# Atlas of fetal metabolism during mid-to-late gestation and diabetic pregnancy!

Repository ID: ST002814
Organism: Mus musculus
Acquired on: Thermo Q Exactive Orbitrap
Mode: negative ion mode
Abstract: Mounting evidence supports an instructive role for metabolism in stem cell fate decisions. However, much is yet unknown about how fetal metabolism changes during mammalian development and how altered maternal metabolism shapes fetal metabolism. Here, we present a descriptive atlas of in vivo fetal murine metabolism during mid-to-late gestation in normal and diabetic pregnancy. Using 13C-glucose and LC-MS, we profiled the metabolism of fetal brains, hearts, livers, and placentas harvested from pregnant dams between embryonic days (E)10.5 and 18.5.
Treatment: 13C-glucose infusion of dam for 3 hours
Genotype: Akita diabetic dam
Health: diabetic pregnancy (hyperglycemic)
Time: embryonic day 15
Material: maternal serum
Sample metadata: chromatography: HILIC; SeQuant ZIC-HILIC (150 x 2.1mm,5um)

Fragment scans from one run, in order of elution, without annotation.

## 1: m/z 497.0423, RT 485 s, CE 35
m/e abundance
157.097 100.0
143.081 14.6
365.074 6.7
86.023 6.4
155.081 4.8
114.054 4.4
74.023 4.0
201.086 3.5
409.062 3.4
158.100 3.0

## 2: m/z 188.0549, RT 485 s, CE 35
m/e abundance
102.054 100.0
128.034 96.3
59.012 43.5
144.065 36.6
100.075 29.9
170.045 20.5
188.055 18.3
146.044 10.6
126.054 9.4
58.028 7.6

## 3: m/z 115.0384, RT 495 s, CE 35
m/e abundance
73.028 100.0
60.992 24.8
72.968 9.7
59.012 5.1
71.012 4.8
99.007 3.2
74.023 3.0

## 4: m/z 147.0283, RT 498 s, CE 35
m/e abundance
90.017 100.0
131.024 54.5
88.038 42.7
59.012 42.0
87.035 39.5
89.014 35.4
71.013 30.2
114.032 29.3
124.994 27.6
83.092 26.6

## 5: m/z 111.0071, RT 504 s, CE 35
m/e abundance
68.994 100.0
85.028 51.1
69.033 41.7
69.052 10.8
69.954 9.7
57.033 9.5

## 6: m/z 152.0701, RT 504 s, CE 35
m/e abundance
122.036 100.0
61.019 42.2
152.070 30.8

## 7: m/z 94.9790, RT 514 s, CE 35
m/e abundance
76.968 100.0
94.979 48.3

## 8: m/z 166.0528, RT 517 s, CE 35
m/e abundance
166.053 100.0
79.956 34.9
68.994 11.3
122.023 7.2
80.964 3.4
94.028 2.3
122.966 1.2
122.031 1.1
140.976 0.7
136.052 0.6

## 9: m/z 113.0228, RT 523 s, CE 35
m/e abundance
71.012 100.0
71.049 21.3
68.994 13.8
59.012 5.0
54.061 4.6
57.967 4.3

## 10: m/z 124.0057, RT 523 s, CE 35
m/e abundance
124.006 100.0
79.956 51.7
94.028 34.4
83.066 16.3
86.937 16.1

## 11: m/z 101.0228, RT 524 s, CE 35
m/e abundance
56.994 100.0
101.023 56.3
60.992 55.3
57.033 10.6
73.028 8.6
99.041 4.2
72.991 2.7
58.066 2.5

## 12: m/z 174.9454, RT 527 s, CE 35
m/e abundance
78.957 100.0
158.924 22.1
115.038 15.4
87.007 8.4
159.029 7.2
105.018 5.7
73.028 4.1
141.017 2.8
82.964 2.6
71.049 2.6

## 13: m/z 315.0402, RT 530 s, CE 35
m/e abundance
315.040 100.0
271.051 47.8
96.968 21.5
289.061 13.8
269.044 8.9
199.029 8.5
198.917 8.2
243.064 8.2
227.061 6.9
78.957 5.3

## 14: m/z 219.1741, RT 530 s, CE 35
m/e abundance
219.174 100.0
78.957 0.6

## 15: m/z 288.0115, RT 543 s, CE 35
m/e abundance
190.034 100.0
172.023 94.5
102.054 63.6
146.044 34.4
100.039 14.3
86.023 7.7
144.028 4.6
128.034 3.4
112.003 2.5
132.028 2.4

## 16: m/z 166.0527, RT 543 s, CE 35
m/e abundance
166.053 100.0
79.956 36.3
68.994 21.3
80.964 3.7
122.031 1.9
136.051 1.0

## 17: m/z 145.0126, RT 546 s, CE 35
m/e abundance
85.028 100.0
103.029 98.0
87.007 76.1
59.012 68.6
129.018 60.1
75.007 55.9
101.022 54.7
71.012 46.1
57.033 39.1
142.127 34.8

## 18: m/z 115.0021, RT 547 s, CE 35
m/e abundance
73.028 100.0
60.992 90.6
72.968 35.7
73.019 19.9
72.016 13.5
74.022 11.9
72.007 10.2
99.007 10.0
59.012 7.4

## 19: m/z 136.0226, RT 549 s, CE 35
m/e abundance
118.012 100.0
136.023 41.7
74.022 21.8
73.019 20.0
78.957 18.8
74.998 5.1
96.968 4.0
91.030 3.9
73.995 3.9
119.016 3.5

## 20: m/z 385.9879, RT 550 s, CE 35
m/e abundance
190.034 100.0
172.024 34.3
96.968 24.5
102.054 11.7
146.044 9.5
176.934 5.7
78.957 3.7
86.023 1.8
100.039 1.7
189.966 1.3

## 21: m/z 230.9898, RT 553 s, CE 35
m/e abundance
133.013 100.0
115.002 33.3
107.049 17.5
187.006 10.5
151.038 6.5
71.012 6.1
79.956 4.0
132.970 1.6
89.023 1.6
72.992 1.5

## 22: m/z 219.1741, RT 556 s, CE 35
m/e abundance
219.174 100.0
219.082 1.2
219.254 1.1
219.218 0.9

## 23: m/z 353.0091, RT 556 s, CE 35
m/e abundance
265.030 100.0
309.019 32.3
236.901 25.3
237.034 12.4
211.967 6.8
156.935 5.4
254.912 5.0
353.009 4.6
262.999 3.8
183.971 3.7

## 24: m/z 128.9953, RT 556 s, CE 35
m/e abundance
128.995 100.0
68.994 75.9
58.992 72.8
85.028 6.8
78.957 5.8
67.017 3.2
85.065 2.6
57.033 2.3
103.972 1.9
59.996 1.8

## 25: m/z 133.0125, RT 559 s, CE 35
m/e abundance
115.002 100.0
71.012 41.5
133.013 38.0
72.992 9.2
116.005 7.0
89.023 6.5
72.016 1.8
115.035 1.8
87.007 1.4
114.973 1.2

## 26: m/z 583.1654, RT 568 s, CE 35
m/e abundance
291.082 100.0
159.112 76.0
273.072 57.1
88.039 27.9
201.086 27.9
157.097 27.0
247.092 15.9
203.102 12.7
185.091 9.4
215.066 9.3

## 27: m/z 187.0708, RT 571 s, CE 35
m/e abundance
88.039 100.0
143.081 17.9
187.071 8.1
132.029 5.6
100.039 4.1
86.023 3.0
141.065 2.6
88.016 1.9
59.012 1.2

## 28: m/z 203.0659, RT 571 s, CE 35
m/e abundance
115.086 100.0
159.076 49.7
203.066 12.9
88.039 12.5
141.065 9.7
185.055 8.7
159.112 6.1
114.055 3.4
113.071 2.6
59.012 2.4

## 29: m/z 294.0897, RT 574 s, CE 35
m/e abundance
160.116 100.0
88.039 89.6
158.100 72.6
276.079 62.5
294.090 53.9
159.113 43.5
89.042 40.7
162.120 38.7
157.097 30.7
161.117 27.2

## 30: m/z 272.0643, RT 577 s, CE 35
m/e abundance
86.023 100.0
114.054 99.0
187.071 83.5
88.039 29.7
112.002 17.0
158.044 16.9
132.029 15.0
143.081 13.1
59.984 11.4
100.039 10.2

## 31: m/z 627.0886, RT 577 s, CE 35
m/e abundance
291.082 100.0
309.020 89.4
159.112 73.6
265.030 56.1
273.072 55.1
201.086 29.1
88.039 28.2
157.097 26.2
247.092 22.9
367.996 19.1

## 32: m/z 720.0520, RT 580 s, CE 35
m/e abundance
401.984 100.0
427.963 62.7
355.980 28.8
332.963 26.6
373.953 22.4
383.974 19.7
314.952 15.2
304.932 11.1
375.967 8.3
359.975 7.4

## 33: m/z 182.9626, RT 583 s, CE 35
m/e abundance
112.960 100.0
182.963 7.2
87.914 2.9
57.940 2.7

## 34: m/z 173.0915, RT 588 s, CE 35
m/e abundance
101.070 100.0
143.081 80.5
88.039 19.5
129.065 10.1
100.039 9.7
59.012 8.4
84.008 8.1
58.028 7.9
173.092 5.1
74.023 3.9

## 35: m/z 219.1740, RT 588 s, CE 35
m/e abundance
219.174 100.0
128.058 0.8
74.023 0.6

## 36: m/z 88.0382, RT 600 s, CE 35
m/e abundance
60.992 100.0
71.012 20.3
59.012 14.2
73.010 13.8

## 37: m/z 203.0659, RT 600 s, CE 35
m/e abundance
115.086 100.0
159.076 46.6
88.039 13.4
203.066 11.1
185.055 9.7
141.065 9.6
159.112 7.9
114.054 3.2
59.012 2.7
157.061 2.6

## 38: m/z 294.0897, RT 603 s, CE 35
m/e abundance
160.116 100.0
88.039 99.2
158.100 74.8
294.090 55.8
89.042 53.8
159.113 48.5
276.079 48.1
162.121 38.1
202.090 35.6
157.097 32.9

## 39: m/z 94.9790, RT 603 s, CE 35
m/e abundance
76.968 100.0
94.979 59.7

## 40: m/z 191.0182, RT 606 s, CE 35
m/e abundance
111.007 100.0
87.007 53.7
85.028 30.7
112.010 10.9
129.018 6.1
191.018 5.6
88.011 3.4
86.031 3.3
57.033 3.3
173.007 1.8

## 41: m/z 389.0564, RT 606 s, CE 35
m/e abundance
96.958 100.0
291.082 17.0
159.112 13.3
273.072 9.8
157.097 5.2
201.087 5.1
88.039 5.0
247.092 2.8
203.102 2.0
215.066 1.9

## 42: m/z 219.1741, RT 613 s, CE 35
m/e abundance
219.174 100.0
96.958 3.8
98.954 2.2

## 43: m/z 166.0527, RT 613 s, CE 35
m/e abundance
166.053 100.0
79.956 35.3
68.994 20.4
78.957 14.5
80.964 3.0
122.031 1.6
94.979 0.8
87.008 0.6
55.977 0.6

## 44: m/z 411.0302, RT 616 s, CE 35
m/e abundance
159.112 100.0
291.082 82.2
96.958 61.7
273.072 56.2
157.097 40.2
88.039 39.0
225.084 34.8
201.086 32.2
313.062 22.0
215.066 18.9

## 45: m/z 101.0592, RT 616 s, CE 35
m/e abundance
101.059 100.0
56.994 88.4
60.992 42.2
73.028 4.3
71.012 2.3
99.041 2.0
85.018 1.9

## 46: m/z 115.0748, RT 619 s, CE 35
m/e abundance
71.012 100.0
115.075 40.8
71.049 17.2
68.994 11.5
72.044 4.9
91.113 4.5
60.981 3.5

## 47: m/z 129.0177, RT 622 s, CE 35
m/e abundance
85.028 100.0
58.992 19.1
68.994 17.6
129.018 7.5
86.031 5.6
85.006 2.1

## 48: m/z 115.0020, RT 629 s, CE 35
m/e abundance
71.012 100.0
71.049 12.3
68.994 11.6
115.002 10.4

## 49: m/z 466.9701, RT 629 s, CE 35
m/e abundance
174.936 100.0
369.002 40.5
251.014 28.0
96.958 18.1
156.926 15.1
281.024 12.0
225.035 8.9
87.922 8.4
346.126 8.3

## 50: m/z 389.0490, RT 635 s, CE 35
m/e abundance
96.958 100.0
291.082 2.3
159.112 2.1
96.935 1.7
96.986 1.6
273.072 1.5

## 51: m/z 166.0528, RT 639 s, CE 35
m/e abundance
166.053 100.0
79.956 32.9
68.994 17.4
80.964 3.5
78.957 2.6
122.031 1.1
122.966 0.7
136.962 0.6
136.051 0.6

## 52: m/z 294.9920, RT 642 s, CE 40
m/e abundance
111.007 100.0
154.997 9.1
199.004 4.7
136.987 4.4
138.986 4.0
85.028 3.5
129.018 3.0
155.014 2.8
112.011 2.3
174.936 2.1

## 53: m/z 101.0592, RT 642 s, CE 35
m/e abundance
101.059 100.0
56.994 99.9
60.992 55.0
99.041 6.8
57.033 3.9
73.028 2.7
71.012 2.0
54.048 1.3

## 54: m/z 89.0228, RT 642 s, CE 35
m/e abundance
89.023 100.0
73.010 3.1
59.012 2.9
71.012 2.8
70.931 1.5

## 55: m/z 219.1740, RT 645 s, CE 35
m/e abundance
219.174 100.0
96.958 1.5
98.954 1.1

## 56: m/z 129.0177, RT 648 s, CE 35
m/e abundance
85.028 100.0
58.992 61.5
68.994 47.8
129.018 7.1
86.031 6.6
111.043 2.0
85.008 1.8
56.012 1.3

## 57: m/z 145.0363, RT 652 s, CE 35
m/e abundance
87.007 100.0
85.028 58.6
129.018 44.3
91.017 21.3
110.916 21.2
70.905 18.9

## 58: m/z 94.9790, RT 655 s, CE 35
m/e abundance
76.968 100.0
94.979 61.4

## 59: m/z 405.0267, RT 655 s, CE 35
m/e abundance
111.007 100.0
191.018 61.2
87.007 21.0
85.028 11.6
129.017 7.2
173.008 6.7
111.037 1.9
262.917 1.4
130.997 1.3
110.973 1.3

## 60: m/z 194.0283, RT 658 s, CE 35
m/e abundance
114.017 100.0
113.014 36.2
89.014 30.0
87.035 22.8
88.038 16.9
88.011 15.4
90.017 12.5
96.968 10.5
194.029 8.3
132.028 7.0
